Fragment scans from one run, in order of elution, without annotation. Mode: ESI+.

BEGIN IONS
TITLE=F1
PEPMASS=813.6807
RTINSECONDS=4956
184.020 100
528.287 5
529.471 3
673.586 14
691.771 3
753.714 7
754.648 14
755.651 9
771.616 17
795.762 31
END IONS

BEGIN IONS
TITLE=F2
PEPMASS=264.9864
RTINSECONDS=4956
207.003 3
221.992 8
222.976 100
223.978 71
224.979 28
247.972 2
264.986 54
END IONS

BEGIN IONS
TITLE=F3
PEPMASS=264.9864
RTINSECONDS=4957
95.016 7
125.165 8
132.162 17
133.153 18
181.095 12
205.134 13
206.853 11
222.283 7
246.256 10
247.227 100
END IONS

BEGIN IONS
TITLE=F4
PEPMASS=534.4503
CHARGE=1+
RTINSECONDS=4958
438.500 12
452.511 11
474.369 36
475.451 26
476.234 25
491.281 13
492.272 13
498.514 13
516.616 100
517.491 28
END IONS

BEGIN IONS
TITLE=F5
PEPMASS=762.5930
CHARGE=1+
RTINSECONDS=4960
184.018 100
185.001 12
186.072 5
378.437 6
621.588 16
639.642 3
702.534 3
719.568 13
744.751 6
745.724 5
END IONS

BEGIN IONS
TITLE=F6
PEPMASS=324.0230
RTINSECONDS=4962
97.128 24
254.029 20
261.135 20
264.083 81
265.175 60
266.210 31
282.240 37
305.284 57
306.331 100
307.206 53
END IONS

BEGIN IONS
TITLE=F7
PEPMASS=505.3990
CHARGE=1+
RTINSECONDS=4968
417.266 8
429.454 12
445.196 13
447.168 41
459.539 6
469.538 7
487.484 100
488.433 36
494.257 6
497.025 11
END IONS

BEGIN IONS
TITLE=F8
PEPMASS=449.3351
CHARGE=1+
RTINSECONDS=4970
141.041 42
289.255 29
290.248 40
291.249 65
309.272 32
389.337 27
391.368 59
419.342 31
431.449 100
432.323 26
END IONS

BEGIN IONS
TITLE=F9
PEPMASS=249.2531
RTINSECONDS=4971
118.083 25
132.064 100
137.168 2
176.216 3
231.189 12
END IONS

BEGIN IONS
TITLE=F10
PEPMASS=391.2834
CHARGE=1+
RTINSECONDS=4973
71.074 11
113.046 23
148.975 100
166.949 21
261.092 10
279.147 88
373.285 4
END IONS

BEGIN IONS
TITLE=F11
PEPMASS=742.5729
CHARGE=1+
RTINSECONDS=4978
183.962 100
480.409 3
502.560 8
579.528 2
600.731 4
601.595 53
682.508 5
683.579 17
684.737 3
724.743 7
END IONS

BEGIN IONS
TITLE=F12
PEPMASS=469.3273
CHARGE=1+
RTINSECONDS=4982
157.158 9
329.294 100
330.339 19
409.346 39
410.372 9
411.325 23
450.537 12
451.409 53
452.443 60
460.910 24
END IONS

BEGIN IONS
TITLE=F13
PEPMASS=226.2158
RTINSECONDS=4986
100.069 28
138.088 18
141.178 24
166.088 100
181.045 23
182.025 18
183.999 16
185.010 18
191.116 20
208.215 85
END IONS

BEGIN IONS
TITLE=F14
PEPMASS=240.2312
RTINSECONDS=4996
148.162 10
180.059 21
181.117 100
181.937 67
194.176 13
198.006 9
200.118 11
212.036 16
222.260 68
223.120 26
END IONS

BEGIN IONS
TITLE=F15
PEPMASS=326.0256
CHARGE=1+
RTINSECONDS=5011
153.946 10
251.137 12
265.218 20
266.061 100
267.115 61
268.144 12
290.360 12
307.305 31
308.344 84
309.161 12
END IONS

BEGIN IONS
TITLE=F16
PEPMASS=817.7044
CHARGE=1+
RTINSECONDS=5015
184.061 100
185.000 22
186.068 7
694.630 7
757.975 11
758.765 59
759.628 8
774.628 14
799.832 44
800.754 5
END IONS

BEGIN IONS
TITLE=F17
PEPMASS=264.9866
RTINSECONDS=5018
207.003 3
221.992 8
222.977 100
223.978 75
224.979 30
247.972 3
264.986 49
END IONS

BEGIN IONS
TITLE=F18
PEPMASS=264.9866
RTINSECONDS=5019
109.107 10
132.119 13
133.123 39
181.039 10
195.236 7
219.197 9
223.134 12
237.220 7
246.311 10
247.288 100
END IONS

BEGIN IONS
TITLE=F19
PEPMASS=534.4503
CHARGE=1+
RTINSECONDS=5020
367.258 15
447.406 14
452.382 14
474.151 14
475.410 23
476.364 46
477.330 13
489.234 16
516.551 58
517.472 100
END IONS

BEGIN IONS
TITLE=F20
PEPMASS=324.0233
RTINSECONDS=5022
222.976 43
264.003 40
264.987 100
END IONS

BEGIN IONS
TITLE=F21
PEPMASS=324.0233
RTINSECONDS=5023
179.099 9
247.297 9
250.296 12
263.993 66
265.012 19
266.118 16
271.959 10
305.214 42
306.230 100
307.313 37
END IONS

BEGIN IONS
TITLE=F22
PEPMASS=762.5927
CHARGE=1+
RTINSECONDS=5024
183.984 100
184.944 19
186.038 10
378.461 6
621.692 14
702.524 5
719.587 18
720.544 5
744.780 8
745.702 8
END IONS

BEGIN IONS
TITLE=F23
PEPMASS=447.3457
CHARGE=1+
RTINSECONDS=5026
99.053 22
141.078 83
148.967 8
287.200 2
289.107 100
307.203 42
END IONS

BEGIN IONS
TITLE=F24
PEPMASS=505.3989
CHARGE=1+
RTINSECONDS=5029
289.250 9
442.083 11
445.126 36
446.272 8
447.244 37
463.089 13
469.528 9
487.436 100
488.316 23
497.270 31
END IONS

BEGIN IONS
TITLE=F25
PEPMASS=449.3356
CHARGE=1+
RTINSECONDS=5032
85.053 23
141.080 39
142.113 47
290.215 66
291.266 56
389.356 62
391.280 40
413.503 20
431.382 100
432.437 21
END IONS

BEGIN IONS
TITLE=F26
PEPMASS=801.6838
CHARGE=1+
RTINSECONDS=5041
183.979 100
184.979 4
660.724 4
677.858 4
741.543 3
743.662 8
758.624 15
759.610 11
783.768 37
784.765 5
END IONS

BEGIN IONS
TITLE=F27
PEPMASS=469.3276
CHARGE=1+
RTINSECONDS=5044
329.214 100
330.228 9
408.492 9
409.301 30
410.276 18
433.472 8
439.721 9
451.477 55
452.480 70
460.865 13
END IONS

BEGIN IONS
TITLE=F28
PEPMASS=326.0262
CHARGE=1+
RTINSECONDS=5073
178.875 16
227.051 12
249.235 20
263.130 25
265.228 17
266.122 100
267.169 57
268.140 28
307.223 28
309.178 35
END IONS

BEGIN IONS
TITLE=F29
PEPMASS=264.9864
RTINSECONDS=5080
207.003 3
221.992 8
222.976 100
223.978 71
224.979 29
247.972 2
264.986 52
END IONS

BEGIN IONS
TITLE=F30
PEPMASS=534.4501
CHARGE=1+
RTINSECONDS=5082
449.491 19
474.002 61
475.042 52
476.360 31
477.284 34
488.092 21
499.310 36
516.435 100
517.478 82
525.739 49
END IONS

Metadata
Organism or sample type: Papio anubis
Instrument: LTQ Orbitrap Velos (Thermo Scientific)
Material: fetal cardiac tissue
Data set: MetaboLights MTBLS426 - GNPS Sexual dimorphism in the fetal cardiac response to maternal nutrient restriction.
